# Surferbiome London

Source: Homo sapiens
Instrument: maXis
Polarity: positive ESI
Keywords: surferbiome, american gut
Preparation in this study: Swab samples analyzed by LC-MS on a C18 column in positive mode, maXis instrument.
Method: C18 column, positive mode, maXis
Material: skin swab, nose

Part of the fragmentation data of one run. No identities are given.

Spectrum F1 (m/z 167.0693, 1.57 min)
strong (>30%): 82.0248 83.0506 95.0850 101.0244 107.0839 109.0686 110.0090 110.0299 120.0881 121.0261 121.0720 124.0805 125.0545 125.0901 131.0895 134.0653 139.0745 139.1064 141.0579 141.0923 143.1112 148.9748 149.0562 149.0938 167.0677
medium (5-30%): 123.0795 151.0761 151.0981

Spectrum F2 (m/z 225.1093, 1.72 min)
strong (>30%): 225.1073
medium (5-30%): 95.0824 107.0497 111.0812 113.0593 127.1074 139.0689 147.0835 150.0540 159.9735 167.0717 167.1051 167.1436 181.1221 183.0292 184.0769 185.0653 189.1575 191.1064 192.0418 197.1858 198.8390 201.1272 206.0824 206.1537 207.1482 208.1077 209.1654

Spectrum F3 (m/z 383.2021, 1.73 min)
strong (>30%): 163.0747 181.0815 183.1003 223.0936 225.1100
medium (5-30%): 133.0637 146.0583 163.0570 172.1691 178.0825 179.0760 195.0590 197.0854 209.0810 219.0856 224.0952 226.1098 237.0399 249.0256 250.1090 271.0849 280.1567 331.0456 334.1924 349.1566 349.8708 374.0987 383.1993

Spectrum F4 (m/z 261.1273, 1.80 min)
strong (>30%): 209.1212 225.1449 261.1300
medium (5-30%): 90.0320 91.0535 95.0533 99.0798 102.0580 125.0578 126.0993 139.0713 143.0636 143.1031 163.1078 167.0665 179.1080 181.0847 187.0039 187.0610 188.0846 189.1220 197.0770 207.1100 207.1495 208.1049 221.1146 227.1273 243.1196

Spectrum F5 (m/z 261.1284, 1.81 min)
strong (>30%): 261.1269
medium (5-30%): 95.0495 107.0456 119.0854 125.0211 127.1079 135.0799 143.1068 150.1027 152.0745 153.0862 155.1096 156.1064 161.0578 179.0493 183.0964 196.1042 197.1299 207.1052 209.1140 225.1096 225.1500 227.1250 243.1693 244.1560 245.0856 245.1346 247.0469

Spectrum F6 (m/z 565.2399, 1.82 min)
strong (>30%): 249.1635 251.1230 255.1165 337.1047 365.1392 366.1382
medium (5-30%): 95.0087 112.9177 183.0910 225.0782 241.0999 245.0638 252.1186 253.1060 255.0848 265.1123 282.1431 297.1355 308.1492 315.0476 325.1979 339.1178 355.0692 366.7340 367.1357 367.1871 373.1533 563.1287

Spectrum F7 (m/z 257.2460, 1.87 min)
strong (>30%): 239.1474 240.1513 257.2484
medium (5-30%): 99.0393 99.1133 101.0683 111.0392 111.0811 115.0783 126.0991 151.0979 155.1120 163.0740 182.0864 183.0975 193.1231 195.1016 223.0993 223.1324 224.0956 231.0640 233.2204 241.0381 241.0782 241.1060 241.1400 242.1102 252.0617

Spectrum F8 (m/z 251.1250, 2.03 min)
strong (>30%): 251.1267
medium (5-30%): 104.1045 109.0666 113.0953 119.0942 121.0590 121.0995 125.0323 151.1299 152.0551 156.0371 161.0933 165.0532 166.0943 179.0628 194.0471 209.1300 211.0807 215.0888 215.1411 217.1115 217.1406 221.0142 230.7653 233.1349 235.1159 239.1012 243.1137

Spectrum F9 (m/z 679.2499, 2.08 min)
strong (>30%): 337.1032 365.1350
medium (5-30%): 125.0946 161.8156 163.0697 182.0598 185.0778 185.1357 199.1026 243.1075 270.2184 277.0612 290.7728 309.1622 338.1070 339.1325 352.1725 355.1370 357.0838 358.1025 365.1862 366.1388 366.1752 367.1414 400.1989 411.1126 424.1154 479.1817

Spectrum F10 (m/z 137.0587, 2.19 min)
strong (>30%): 137.0577
medium (5-30%): 109.0708 109.0998 118.0626 120.9803 122.0364
weak (<5%): 95.0805 121.0437

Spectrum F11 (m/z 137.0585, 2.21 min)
strong (>30%): 137.0587
medium (5-30%): 75.0847 90.1075 95.0437 109.0666 109.0998 117.0529 118.0724 119.0443 122.0342
weak (<5%): 91.1142 105.9032 117.9623 127.0251

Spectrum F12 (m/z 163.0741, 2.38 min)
strong (>30%): 105.0321 163.0749
medium (5-30%): 81.0680 101.0584 107.0848 109.0956 116.9712 118.9684 121.0371 127.0747 129.0563 131.0506 133.9641 134.0493 135.0800 139.9800 144.0593 145.0056 145.0822 152.0547 160.0630 161.0680

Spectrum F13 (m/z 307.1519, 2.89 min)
strong (>30%): 307.1532
medium (5-30%): 85.0645 95.0882 99.1154 107.0675 109.0251 135.0777 143.0737 152.0771 157.1091 166.0584 166.1224 169.0857 181.0500 189.1204 205.1180 219.0151 228.9630 233.1873 243.1509 245.1574 249.1174 259.1138 266.0747 273.1818 291.1942 291.2238 305.1329

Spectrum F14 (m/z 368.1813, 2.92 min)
strong (>30%): 236.1397
medium (5-30%): 95.0845 102.0521 113.0616 149.1037 163.0727 163.1131 165.0948 176.1463 181.0832 182.1163 190.0612 191.1413 192.8115 209.1216 209.1618 218.1286 219.1334 237.1425 249.1076 267.1674 284.1574 291.0445 313.1788 351.2242 352.1768 365.8712 368.1808

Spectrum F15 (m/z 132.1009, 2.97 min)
strong (>30%): 86.0941 132.1010
medium (5-30%): 87.0970

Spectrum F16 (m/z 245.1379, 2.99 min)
strong (>30%): 104.0640 109.0667 109.0998 112.0766 125.0569 125.0902 127.0723 127.1114 129.0609 154.0891 154.1261 167.1069 168.1373 183.1002 184.0771 186.1172 191.1038 199.1365 209.1194 211.1345 214.1096 226.1475 227.1256 227.1646 228.1723 229.1015 229.2249 245.1384

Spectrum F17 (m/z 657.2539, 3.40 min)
strong (>30%): 181.0488 343.1011
medium (5-30%): 182.0509 199.0607 200.0620 279.1343 325.0938 344.1082 655.3097
weak (<5%): 151.0391 151.0835 155.0698 167.1078 185.0844 201.1161 215.1346 247.1160 282.1970 297.1501 311.2140 313.8461 321.2101 333.2053 339.1222 445.2325 526.1977 548.5175 654.3537

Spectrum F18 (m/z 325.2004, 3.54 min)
strong (>30%): 99.0801 121.0641 125.0945 135.0800 143.1059 151.0758 155.1024 193.1220 233.1511 289.1809 306.2030 307.1547 309.1722 309.2007 323.1458
medium (5-30%): 123.0784 137.0627 165.1299 177.0885 179.1055 209.1100 213.1267 223.1331 227.0032 271.1688 288.1974 291.1610 308.1975

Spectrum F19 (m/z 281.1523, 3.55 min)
strong (>30%): 107.0485 123.0403 131.0843 133.0633 135.1149 139.0340 155.1075 163.0806 171.1121 173.0679 181.0469 183.0993 191.1025 192.0807 199.0745 203.1030 211.0748 212.0885 221.1132 223.1395 235.1283 235.1558 247.1281 250.0843 263.1314 265.1451 265.1657 279.1600

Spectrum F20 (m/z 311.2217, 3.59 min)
strong (>30%): 99.0442 107.0853 123.0768 123.1149 127.1094 128.1299 139.0738 153.0249 153.0887 163.0750 163.1105 165.1256 167.1065 205.1229 209.1474 218.0866 235.1292 275.1638 275.1984 277.1452 291.1942 293.1834 293.2115 295.1201 295.1516 309.1685
medium (5-30%): 84.0537 194.0888

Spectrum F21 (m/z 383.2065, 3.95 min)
strong (>30%): 99.0431 100.0445 135.0759 141.0919 151.0735 167.1052 175.1100 183.1004 189.1207 195.0974 205.1189 209.1145 209.1541 211.1338 221.1174 256.0991 267.1529 291.1594 331.1841 333.2050 349.2036 351.2168 363.2120 365.2418 367.2108 367.2706 377.1661 381.2038

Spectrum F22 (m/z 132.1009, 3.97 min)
strong (>30%): 86.0940 132.1019
medium (5-30%): 109.0314

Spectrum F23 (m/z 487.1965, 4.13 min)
strong (>30%): 325.1432
medium (5-30%): 99.0416 109.0635 125.0936 133.0633 147.0817 153.0516 165.0506 177.0544 178.0633 187.0711 191.0685 211.1335 231.1010 249.1094 249.1471 251.1236 251.1620 261.1092 262.1088 297.1095 326.1446 432.2396 433.2594 451.2654 453.2520 485.2420 485.3156

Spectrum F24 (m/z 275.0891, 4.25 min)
strong (>30%): 275.0879
medium (5-30%): 95.0823 105.0687 107.0664 109.0958 121.1050 123.0786 125.0947 141.0914 155.1074 158.1100 158.1275 179.0816 179.1401 203.1908 205.0942 225.0935 226.1147 231.0676 233.1295 235.1221 239.1608 240.2831 241.1514 251.0975 256.1722 258.1199 268.0566

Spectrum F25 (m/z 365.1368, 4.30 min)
strong (>30%): 267.1579 365.1376
medium (5-30%): 97.0661 125.0548 140.1073 147.0863 177.0551 181.0890 183.0807 183.1030 194.1083 205.1223 211.1324 223.1388 248.1329 265.1680 294.1797 304.0150 305.2188 312.2237 327.1589 328.1898 331.1886 346.1854 347.2205 347.2532 362.8775 363.2154

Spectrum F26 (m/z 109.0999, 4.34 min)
strong (>30%): 109.0986
medium (5-30%): 96.0054 106.0341

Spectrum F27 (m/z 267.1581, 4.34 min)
strong (>30%): 249.1453 251.1657 267.1556
medium (5-30%): 99.0402 113.0657 121.0983 127.1125 134.0953 135.0846 139.1159 143.1041 145.0942 163.1434 168.0135 173.1330 189.0619 209.1108 231.1338 231.1680 233.1995 237.2022 245.0018 248.2296 249.1804 250.1531 251.1382 251.1991 265.1773

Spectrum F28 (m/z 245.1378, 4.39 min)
strong (>30%): 83.0851 97.0993 110.1009 121.0612 125.0598 125.0958 125.1146 153.0888 165.1248 167.0770 173.1200 189.1140 190.1131 198.1866 201.0908 211.1330 225.0964 227.1651 235.0885 245.1346
medium (5-30%): 109.0987 122.1046 183.1182 183.1370 221.0793 226.1116 226.1624 229.1304

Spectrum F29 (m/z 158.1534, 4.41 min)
strong (>30%): 158.1530
medium (5-30%): 83.0888 97.0620 97.9887 102.0059 102.0900 109.0999 114.0891 124.0807 132.0363 139.0691 142.1215 152.0013
weak (<5%): 93.0620 100.0797 122.1024 139.0973 141.0851

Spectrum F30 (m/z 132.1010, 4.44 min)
strong (>30%): 86.0939 132.0996
medium (5-30%): 92.0198 113.0574 113.9638

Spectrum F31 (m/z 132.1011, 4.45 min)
strong (>30%): 86.0964 132.1011
medium (5-30%): 77.9504 83.0960 87.0878 87.1008 88.0215 100.0320 113.9660 114.0870
weak (<5%): 121.8500

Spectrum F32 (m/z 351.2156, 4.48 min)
strong (>30%): 351.2137
medium (5-30%): 81.0681 101.0824 107.0848 128.0827 129.0632 135.0801 145.1063 149.0575 151.0968 159.1121 173.1148 184.0717 187.1020 191.1835 200.1167 221.1207 228.1698 236.1819 247.1098 260.1742 315.2307 317.1737 333.2119 334.2057 335.1870 340.2377 349.2042

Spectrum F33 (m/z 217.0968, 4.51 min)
strong (>30%): 217.0958
medium (5-30%): 97.1012 105.0335 106.0382 121.1049 139.1112 141.0923 147.1222 157.0917 175.9747 177.9818 181.0821 190.1185 195.0730 196.0821 197.0148 198.1250 199.1672 207.0567 209.2076 215.0267
weak (<5%): 107.0066 183.0939 184.9248 204.9796

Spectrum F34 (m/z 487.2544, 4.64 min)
strong (>30%): 197.1302 227.1279 229.1443 245.1372 299.1498 434.2596 451.2655 469.2443 469.3008 470.2479 485.1204
medium (5-30%): 125.0942 133.0979 151.1104 153.0904 171.1042 173.0991 189.1095 195.1396 207.1079 208.1337 243.1218 261.1071 283.1555 293.2083 300.1451 467.2493 485.2255

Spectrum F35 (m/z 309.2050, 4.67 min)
strong (>30%): 95.0837 99.0422 99.0798 111.1211 122.0932 123.0815 140.1048 147.1126 166.1199 167.1167 179.1054 193.1191 205.1220 211.1704 273.1790 275.1981 290.1801 291.1966 293.2055 294.1777 307.1500 307.1970 309.2021
medium (5-30%): 107.0839 133.1050 143.0827 173.1357 196.0655

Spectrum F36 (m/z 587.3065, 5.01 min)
strong (>30%): 123.0779 213.1100 227.1286 383.2039 399.2024 413.2177 535.3298 569.2962
medium (5-30%): 125.0606 125.0969 139.0750 141.0899 153.0886 163.1113 187.0914 189.1102 228.1329 241.1435 385.2399 392.2460 401.2133 402.2236 551.3151 553.2822 553.3334 570.3016 584.3553 585.3214

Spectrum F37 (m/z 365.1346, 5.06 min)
strong (>30%): 365.1372
medium (5-30%): 99.0837 107.0868 110.0719 111.1273 119.0833 121.1005 123.0747 123.1126 127.0777 135.0222 135.0777 189.1548 195.0396 195.1507 207.1196 239.0918 247.1690 258.1611 263.1773 269.1118 318.1994 342.1688 345.6598 346.1293 349.2415 350.2205 363.2419

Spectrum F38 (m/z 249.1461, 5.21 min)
strong (>30%): 249.1485
medium (5-30%): 90.0227 99.0759 108.0538 119.0487 121.1049 123.0399 136.0893 139.0034 162.1066 165.1324 166.0918 167.0898 183.0590 189.1112 191.1066 195.0675 216.1008 231.1037 231.2155 232.1384 233.1875

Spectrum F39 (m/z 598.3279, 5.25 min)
strong (>30%): 409.2193 598.3302
medium (5-30%): 119.0848 127.1125 179.1053 183.0990 211.0908 227.1258 239.1236 245.1451 283.1482 387.2353 397.2200 410.2202 413.2153 415.2307 437.2109 438.2246 439.2238 565.2996 582.2969 583.3065 595.3412 596.3433
weak (<5%): 128.0713 163.1129 228.1312 379.2065

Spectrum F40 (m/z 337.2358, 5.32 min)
strong (>30%): 335.2202 337.2323
medium (5-30%): 95.0863 105.0315 107.0807 119.0833 121.0612 129.0022 139.1441 145.0871 148.1270 149.0696 149.0939 175.1135 185.0465 201.1246 204.7947 234.8935 249.1639 259.1690 279.1564 301.1948 302.2073 303.2326 304.1810 319.2312 321.2101 324.7934

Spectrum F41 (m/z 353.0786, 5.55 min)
strong (>30%): 83.0851 107.0838 119.0834 121.0656 126.1173 127.1104 133.1028 135.1356 151.1227 155.1099 157.0993 169.1260 173.1018 185.1169 193.1207 197.1107 207.1027 213.1828 236.1016 245.1576 253.0795 272.1861 277.1276 279.2278 319.2225 336.2310 337.2466 351.2137

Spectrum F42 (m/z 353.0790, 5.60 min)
strong (>30%): 95.0864 105.0663 107.0808 109.1021 125.0636 149.0552 161.1111 166.1201 167.1080 169.1028 173.0993 180.1020 183.1399 189.1142 191.1810 213.1103 223.1236 231.1463 233.0815 261.2241 269.2036 331.1873 335.2357 337.2373 337.2645 349.0800 351.2132 353.0806

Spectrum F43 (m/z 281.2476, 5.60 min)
strong (>30%): 83.0834 97.0974 105.0663 109.1041 119.0857 127.0365 135.1177 146.0634 147.1176 148.0836 151.1089 155.1075 156.0894 165.1658 179.1136 179.1758 183.1399 188.1559 209.1792 226.1865 236.1323 242.2996 245.1858 246.1641 257.1755 263.2363 265.1374 265.1830

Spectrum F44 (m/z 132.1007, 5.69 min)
strong (>30%): 86.0944 132.1011
medium (5-30%): 87.0987

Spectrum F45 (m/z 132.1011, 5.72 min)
strong (>30%): 86.0934 132.1008
medium (5-30%): 87.0999 113.9657 115.0742 124.1360

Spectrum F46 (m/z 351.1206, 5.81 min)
strong (>30%): 351.1195
medium (5-30%): 81.0680 89.0633 123.1390 125.0190 133.0848 136.9253 145.0966 151.0590 151.1066 159.1162 165.1247 183.2230 184.0715 194.1550 205.1247 227.0558 231.0522 249.1982 265.0154 273.1738 296.2660 297.2282 309.1412 315.2854 331.1940 335.2858 349.2091

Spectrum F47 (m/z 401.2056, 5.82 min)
strong (>30%): 401.2046
medium (5-30%): 81.0680 88.1091 93.0685 95.0533 109.1022 125.0923 137.0629 142.0549 159.1162 165.0736 175.1107 177.0580 179.1027 183.1154 203.1367 209.1040 217.1656 219.1255 249.1324 251.1224 281.2464 285.0658 289.0804 349.2391 371.2055 381.2998 383.1574

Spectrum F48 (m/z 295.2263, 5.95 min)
strong (>30%): 127.1059 277.2160 293.2095
medium (5-30%): 83.0815 93.0715 95.0805 123.0818 124.1072 125.0991 126.0971 135.0743 151.1104 161.1438 165.1325 166.1276 167.1057 199.1477 206.7909 237.1411 238.1463 242.2034 249.2247 274.9676 277.1805 278.2215 279.1431 279.2314 280.2435

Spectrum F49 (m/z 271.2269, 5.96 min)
strong (>30%): 271.2277
medium (5-30%): 90.0491 93.0677 107.0815 108.0538 109.0999 111.1165 119.0856 121.1020 123.1160 124.0806 135.1177 139.1089 141.0877 142.0977 147.1119 151.1185 153.1577 161.1362 163.1494 165.1289 191.1753 207.2628 217.1989 226.2208 235.2012 241.1497 253.2154

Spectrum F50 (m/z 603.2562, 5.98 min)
strong (>30%): 261.1092 365.1351
medium (5-30%): 163.0714 177.1167 227.1328 227.1963 262.1097 337.1028 366.1402 413.2581 570.3369 601.3705
weak (<5%): 85.0279 126.1017 133.0853 144.1095 149.0867 155.1025 259.1332 261.1579 279.1399 339.7210 397.2331 400.2443 400.2908 505.2708 585.3724 587.3944

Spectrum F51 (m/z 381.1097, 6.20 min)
strong (>30%): 363.3110 381.1103
medium (5-30%): 95.0824 105.0315 115.0891 127.1103 147.0788 149.1303 181.1517 191.1725 205.1021 207.0911 209.0725 209.1358 212.9911 224.2055 233.1874 240.1597 249.1858 261.2236 263.2032 268.2061 307.1942 310.2048 329.2760 330.2181 351.7811 365.2893
